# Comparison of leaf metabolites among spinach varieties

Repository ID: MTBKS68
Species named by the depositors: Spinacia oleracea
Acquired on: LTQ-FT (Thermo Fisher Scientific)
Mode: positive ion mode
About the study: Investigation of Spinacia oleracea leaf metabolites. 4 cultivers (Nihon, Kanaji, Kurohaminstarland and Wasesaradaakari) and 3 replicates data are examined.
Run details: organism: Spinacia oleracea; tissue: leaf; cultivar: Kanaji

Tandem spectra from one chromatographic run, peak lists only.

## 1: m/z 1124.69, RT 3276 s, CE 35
m/z	Intensität
1066.63	100
1065.84	28
1106.73	22
995.60	9
1106.09	9
1096.71	4
1038.53	4

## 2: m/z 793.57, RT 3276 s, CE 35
m/z	Intensität
614.31	100
774.99	49
613.68	28
776.62	27
596.89	20
471.26	20
586.51	20
747.22	18
687.05	17
336.18	16
313.46	13
540.71	12
335.41	12
734.66	12
496.24	12
644.96	12
544.37	11
757.82	11
555.50	10
346.59	10
733.81	10
596.14	10

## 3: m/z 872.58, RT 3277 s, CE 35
m/z	Intensität
594.29	100
593.33	64
534.30	53
533.29	35
592.46	14

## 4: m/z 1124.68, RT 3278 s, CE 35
m/z	Intensität
1066.57	100
1106.57	26
1065.75	9
995.47	8
1096.58	4
1038.69	3

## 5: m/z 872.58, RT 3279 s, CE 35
m/z	Intensität
594.29	100
593.29	70
534.30	58
533.25	40
592.37	14

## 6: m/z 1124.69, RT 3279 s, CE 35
m/z	Intensität
1066.52	100
1106.55	24
995.67	5
1038.62	4
1096.63	4

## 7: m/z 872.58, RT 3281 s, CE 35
m/z	Intensität
594.32	100
593.26	80
534.32	61
533.22	42
592.27	10

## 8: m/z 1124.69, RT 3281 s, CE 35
m/z	Intensität
1066.60	100
1065.74	26
1106.66	24
1106.03	8
995.56	7
1038.57	5
1096.62	4

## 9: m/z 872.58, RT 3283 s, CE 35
m/z	Intensität
594.26	100
593.29	83
534.22	64
533.24	44
592.35	17

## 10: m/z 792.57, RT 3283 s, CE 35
m/z	Intensität
613.51	100
335.33	41
521.46	27
720.87	15
660.07	13
595.56	13
727.50	12
679.79	11
772.34	9
337.32	8
341.28	8
756.92	7
742.47	7
567.36	6
591.68	6
503.68	6
539.64	5
445.38	5
491.35	5
363.33	4
549.36	4
448.97	4

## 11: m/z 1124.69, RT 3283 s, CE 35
m/z	Intensität
1066.61	100
1106.64	31
1065.99	23
995.73	7
1096.70	4
1038.63	4

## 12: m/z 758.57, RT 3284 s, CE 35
m/z	Intensität
496.33	100
502.34	86
478.60	47
497.17	25
545.99	22
711.58	22
317.41	20
480.18	20
575.48	19
633.48	19
740.24	17
443.45	15
741.51	14
593.23	13
685.59	12
254.23	11
407.54	10
459.00	10
388.05	10
279.20	9
252.91	9
419.12	8

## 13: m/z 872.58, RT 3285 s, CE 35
m/z	Intensität
594.26	100
593.28	76
534.30	56
533.25	38
592.26	10

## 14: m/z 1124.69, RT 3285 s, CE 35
m/z	Intensität
1066.63	100
1065.72	55
1106.66	26
1105.74	11
995.58	7
994.56	4
1038.64	4
1096.61	4

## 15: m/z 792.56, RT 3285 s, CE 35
m/z	Intensität
613.54	100
732.67	16
595.37	14
757.18	12
733.53	11
775.08	10
499.32	9
702.54	9
438.78	8
470.24	8
585.55	7
470.98	7
493.38	6
521.41	5
711.16	5
502.09	5
713.95	5
569.71	4
553.56	4
782.79	4
337.17	4
473.39	4

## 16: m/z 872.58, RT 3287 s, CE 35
m/z	Intensität
594.28	100
593.34	73
534.32	54
533.30	38
592.47	13

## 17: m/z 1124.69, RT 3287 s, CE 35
m/z	Intensität
1066.67	100
1106.63	30
1066.07	25
995.70	8
1096.65	5
1038.58	5

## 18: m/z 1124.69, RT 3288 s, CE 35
m/z	Intensität
1066.65	100
1106.60	27
1065.97	16
995.61	7
1096.59	4
1038.69	3

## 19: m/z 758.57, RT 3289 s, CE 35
m/z	Intensität
496.26	100
741.94	44
575.39	43
478.28	41
711.50	38
419.69	33
436.47	30
369.15	29
640.48	28
727.42	28
497.07	23
253.06	22
341.16	21
697.50	19
611.65	19
319.35	16
712.31	15
553.13	14
238.70	13
589.41	13
503.09	12
662.67	11

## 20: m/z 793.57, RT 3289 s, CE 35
m/z	Intensität
554.69	100
613.74	50
614.45	42
757.96	32
549.39	31
345.44	31
569.27	29
775.01	29
758.61	29
510.66	27
586.67	26
490.46	23
376.36	23
470.44	22
497.48	21
699.26	20
733.53	16
333.45	16
378.40	15
506.39	14
444.45	13
766.53	13

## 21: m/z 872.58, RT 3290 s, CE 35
m/z	Intensität
594.25	100
593.27	76
534.26	62
533.24	40
592.38	14

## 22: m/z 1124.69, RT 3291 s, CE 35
m/z	Intensität
1066.55	100
1106.65	23
995.69	6
1038.60	4
1096.57	3

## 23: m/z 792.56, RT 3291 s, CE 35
m/z	Intensität
554.07	100
553.36	44
613.38	30
772.43	18
595.50	15
718.42	11
732.62	8
733.65	8
609.53	6
335.26	5
774.37	5
470.35	5
549.16	5
262.48	5
559.81	5
757.51	4
499.42	4
474.98	4
389.16	3
359.04	3
503.25	3
331.38	3

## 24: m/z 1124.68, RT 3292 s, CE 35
m/z	Intensität
1066.62	100
1065.81	35
1106.74	26
995.71	7
1105.85	6
1038.63	4
1096.67	4
994.78	3

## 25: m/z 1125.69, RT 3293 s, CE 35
m/z	Intensität
1067.61	100
1107.64	26
1066.82	20
996.54	7
1066.07	4
1039.51	4
1097.55	4
1107.00	4

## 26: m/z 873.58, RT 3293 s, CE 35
m/z	Intensität
594.27	100
595.22	86
534.27	53
535.24	43
593.31	39
533.41	27
592.47	8

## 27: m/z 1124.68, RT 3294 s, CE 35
m/z	Intensität
1066.62	100
1065.73	54
1106.65	25
1105.75	11
995.61	6
1096.61	4
1038.68	4
994.75	4

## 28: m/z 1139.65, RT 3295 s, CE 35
m/z	Intensität
1081.59	100
1121.60	41
1010.54	5
1053.57	4

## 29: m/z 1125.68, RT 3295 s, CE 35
m/z	Intensität
1067.60	100
1107.61	30
1066.80	17
996.62	8
1097.64	5
1039.73	5

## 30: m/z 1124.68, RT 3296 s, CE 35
m/z	Intensität
1066.60	100
1065.65	42
1106.60	23
1105.65	10
995.63	8
1096.63	4
994.58	4
1038.57	3

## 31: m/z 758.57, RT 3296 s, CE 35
m/z	Intensität
478.37	100
496.16	48
688.00	43
502.22	43
519.80	33
741.71	31
749.68	29
742.57	26
711.49	24
466.97	22
237.18	22
740.89	19
319.12	19
504.37	17
627.39	15
648.60	15
722.55	14
480.58	13
443.50	13
629.50	13
357.17	12
660.32	10

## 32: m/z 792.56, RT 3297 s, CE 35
m/z	Intensität
553.71	100
613.47	59
530.25	14
554.58	11
337.18	11
610.27	9
479.14	7
296.10	7
521.43	7
543.65	6
541.37	6
537.26	6
249.43	5
739.34	5
664.84	5
431.50	5
355.11	5
782.91	4
775.64	4
335.34	4
724.50	3
666.83	3

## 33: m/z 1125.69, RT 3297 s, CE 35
m/z	Intensität
1067.62	100
1107.55	29
1066.76	18
996.57	6
1097.56	4
1039.66	3

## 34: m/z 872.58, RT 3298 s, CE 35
m/z	Intensität
593.29	100
594.25	87
533.27	51
534.26	49
592.25	15

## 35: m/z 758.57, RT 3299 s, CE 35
m/z	Intensität
478.22	100
502.43	94
479.96	90
740.76	59
630.19	58
723.33	57
551.98	56
496.38	49
575.20	44
323.31	41
419.54	32
520.04	31
743.69	29
692.14	28
709.70	28
547.76	25
544.55	25
320.18	22
511.79	22
338.27	21
617.84	21
445.02	19

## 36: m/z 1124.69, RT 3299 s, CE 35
m/z	Intensität
1066.52	100
1106.60	23
995.69	6
1038.54	3

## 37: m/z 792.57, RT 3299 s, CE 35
m/z	Intensität
554.12	100
613.38	35
732.63	30
595.42	17
597.70	13
760.52	10
711.40	10
753.65	9
725.40	9
358.04	9
585.03	8
696.52	7
412.04	7
774.62	7
721.64	7
667.99	7
554.85	6
503.54	6
317.33	5
641.36	5
517.19	4
728.17	4

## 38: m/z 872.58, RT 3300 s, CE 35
m/z	Intensität
594.28	100
593.31	68
534.28	57
533.28	38
592.47	16

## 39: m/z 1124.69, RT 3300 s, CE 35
m/z	Intensität
1066.60	100
1106.60	26
1065.68	9
995.66	7
1038.54	4
1096.56	4

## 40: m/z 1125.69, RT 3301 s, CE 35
m/z	Intensität
1067.64	100
1107.62	28
1066.75	13
996.66	6
1097.52	4
1039.60	4

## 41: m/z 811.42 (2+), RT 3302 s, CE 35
m/z	Intensität
736.78	100
680.55	51
737.57	36
679.93	21
1165.62	20
788.34	20
722.89	17
666.21	15
1164.77	13
1222.56	12
794.07	9
788.98	8
1066.58	8
1065.44	7
793.37	7
1221.60	6
995.44	6
727.95	5
789.70	4
1166.61	3
681.44	3
456.17	3

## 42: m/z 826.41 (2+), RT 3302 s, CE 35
m/z	Intensität
752.14	100
743.79	63
695.76	57
752.93	43
681.86	42
794.40	41
687.96	39
809.39	35
808.68	34
696.43	32
785.37	32
793.75	26
803.97	25
786.43	25
744.89	20
1180.49	20
695.14	19
686.76	18
955.32	17
709.64	15
1026.26	14
673.58	14

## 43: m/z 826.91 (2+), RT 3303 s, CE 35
m/z	Intensität
752.48	100
809.06	79
785.66	35
794.64	33
738.44	27
695.84	24
688.64	19
1196.48	19
744.12	18
681.57	14
786.89	14
804.45	13
680.65	13
930.84	12
687.02	11
760.30	11
730.35	11
751.19	10
813.77	10
744.89	10
803.53	10
1254.74	10

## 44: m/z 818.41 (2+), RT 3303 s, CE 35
m/z	Intensität
736.53	100
777.97	95
786.35	94
680.00	84
786.96	81
1164.52	63
665.90	33
744.13	30
801.14	29
1165.51	24
1065.50	22
722.39	19
1221.47	18
994.46	16
1358.53	12
1066.59	12
687.77	10
1359.62	10
808.42	10
795.85	9
673.98	9
642.37	8

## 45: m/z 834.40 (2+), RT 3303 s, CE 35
m/z	Intensität
752.46	100
802.56	65
696.01	37
793.71	27
1196.43	20
681.93	19
738.67	15
817.24	14
1197.68	11
760.10	8
1097.26	8
1026.37	7
743.66	7
1013.45	7
472.10	6
809.37	6
721.29	6
631.96	5
883.96	5
1253.55	5
900.08	5
1254.83	5

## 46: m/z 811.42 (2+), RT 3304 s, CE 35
m/z	Intensität
736.90	100
680.18	40
788.51	18
1165.49	17
666.22	11
722.69	11
680.94	10
1222.55	7
728.00	7
1164.59	7
1066.50	5
794.00	4
1166.51	4
723.47	4
1065.58	4
995.41	4
793.31	4
802.18	4
737.93	4
666.91	4

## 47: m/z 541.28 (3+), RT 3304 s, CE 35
m/z	Intensität
736.51	100
491.28	17
509.67	10
525.61	7
680.02	6

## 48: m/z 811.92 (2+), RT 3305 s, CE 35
m/z	Intensität
737.49	100
736.79	52
680.91	51
680.12	36
788.80	25
1166.52	20
1165.52	17
723.32	16
794.06	15
667.06	13
666.34	12
789.46	10
1067.49	9
1164.49	8
1223.53	8
1066.40	8
728.60	6
1222.64	5
996.48	5
995.35	5
723.97	4
1167.50	4

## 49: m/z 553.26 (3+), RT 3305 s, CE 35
m/z	Intensität
690.46	100
631.99	65
575.45	49
541.68	38
701.66	19
691.45	19
481.32	17
676.24	16
632.95	15
527.82	15
533.57	14
733.18	14
538.50	14
746.99	14
681.52	13
425.72	13
542.48	12
682.57	12
468.28	12
529.48	12
532.42	11
466.36	11

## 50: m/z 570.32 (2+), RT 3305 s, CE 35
m/z	Intensität
541.48	100
561.51	13
482.99	6
539.33	5
491.84	4
505.76	4

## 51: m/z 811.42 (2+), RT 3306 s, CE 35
m/z	Intensität
736.78	100
680.22	49
737.56	31
788.58	23
1165.62	18
680.92	13
1164.67	12
666.26	12
722.71	11
1222.55	9
666.95	9
793.72	8
1066.55	7
723.48	6
1065.41	5
995.61	5
728.11	5
671.52	4
1166.64	4
802.05	4
794.39	3
308.29	3

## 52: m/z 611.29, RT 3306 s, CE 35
m/z	Intensität
450.15	100
399.20	76
449.18	67
398.22	55
579.16	47
397.27	41
448.20	20
438.21	15
195.09	11
366.19	9
367.29	8
370.25	8
437.08	8
369.26	7
196.12	7
368.21	6
365.29	6
593.24	4
236.19	4
237.25	4
436.22	4
566.24	4

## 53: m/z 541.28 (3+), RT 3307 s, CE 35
m/z	Intensität
736.48	100
491.32	13
509.61	9
680.00	7
525.62	4

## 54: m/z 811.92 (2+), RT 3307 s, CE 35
m/z	Intensität
737.44	100
680.94	44
736.69	30
680.20	28
788.89	26
1166.65	13
723.55	12
667.07	11
794.12	10
1165.05	10
722.87	10
1165.80	10
1223.51	8
666.38	7
1066.44	5
1067.44	5
1065.62	5
802.45	5
1222.48	4
728.22	3
996.48	3
789.83	3

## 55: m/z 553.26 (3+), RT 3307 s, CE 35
m/z	Intensität
690.44	100
632.18	49
676.44	32
533.56	30
481.00	26
733.09	23
541.82	22
527.62	20
747.58	20
575.57	19
538.43	19
520.00	18
632.94	17
460.65	16
529.38	16
701.50	15
426.06	14
542.81	13
451.35	13
457.64	13
677.32	11
812.28	10

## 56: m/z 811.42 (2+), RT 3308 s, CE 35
m/z	Intensität
736.93	100
680.43	41
1165.51	18
788.44	14
722.79	13
679.81	10
666.19	9
793.44	9
737.85	8
666.93	7
1166.54	7
1066.44	7
727.98	7
1222.54	6
1164.40	5
723.54	4
681.45	3
1065.43	3
308.19	3

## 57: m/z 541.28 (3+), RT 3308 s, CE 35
m/z	Intensität
736.51	100
491.33	12
509.63	9
525.74	6
679.98	5
497.71	4

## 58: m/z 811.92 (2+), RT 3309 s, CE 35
m/z	Intensität
737.15	100
680.93	50
788.91	19
680.09	19
1166.57	16
737.93	16
666.88	14
1165.59	11
723.58	9
1223.51	8
666.00	7
1164.68	6
722.98	6
1067.50	5
1066.50	5
794.50	5
793.76	5
728.15	4
1222.52	4
1167.59	3
308.19	3

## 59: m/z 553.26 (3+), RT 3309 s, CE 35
m/z	Intensität
690.23	100
690.93	81
676.56	64
575.49	60
542.13	56
733.00	51
631.76	50
632.53	47
425.91	39
701.56	36
451.02	30
533.46	28
457.07	25
682.03	23
622.08	22
529.85	21
677.21	19
527.96	19
538.51	19
622.82	15
460.72	15
504.55	14

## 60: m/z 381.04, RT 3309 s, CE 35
m/z	Intensität
313.00	100
312.00	34

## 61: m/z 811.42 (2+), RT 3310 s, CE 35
m/z	Intensität
736.78	100
680.18	51
737.55	29
1165.50	19
788.49	19
722.78	16
666.15	13
680.81	13
1066.51	9
793.99	9
1164.49	8
728.40	7
1222.57	6
1166.56	6
666.98	5
793.28	4
1221.74	4
1065.49	4
723.53	4
681.45	4

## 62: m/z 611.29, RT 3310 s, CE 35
m/z	Intensität
450.29	100
399.32	77
449.22	66
398.27	62
579.35	41
397.24	36
448.24	20
438.24	13
195.05	12
196.13	12
367.22	11
366.25	11
370.26	10
437.23	9
436.30	7
578.34	7
369.22	7
365.27	6
237.21	5
368.22	5
236.20	5
593.29	4

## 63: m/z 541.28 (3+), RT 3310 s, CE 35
m/z	Intensität
736.52	100
491.35	14
509.65	10
525.69	5
680.01	5
497.88	4
737.41	3
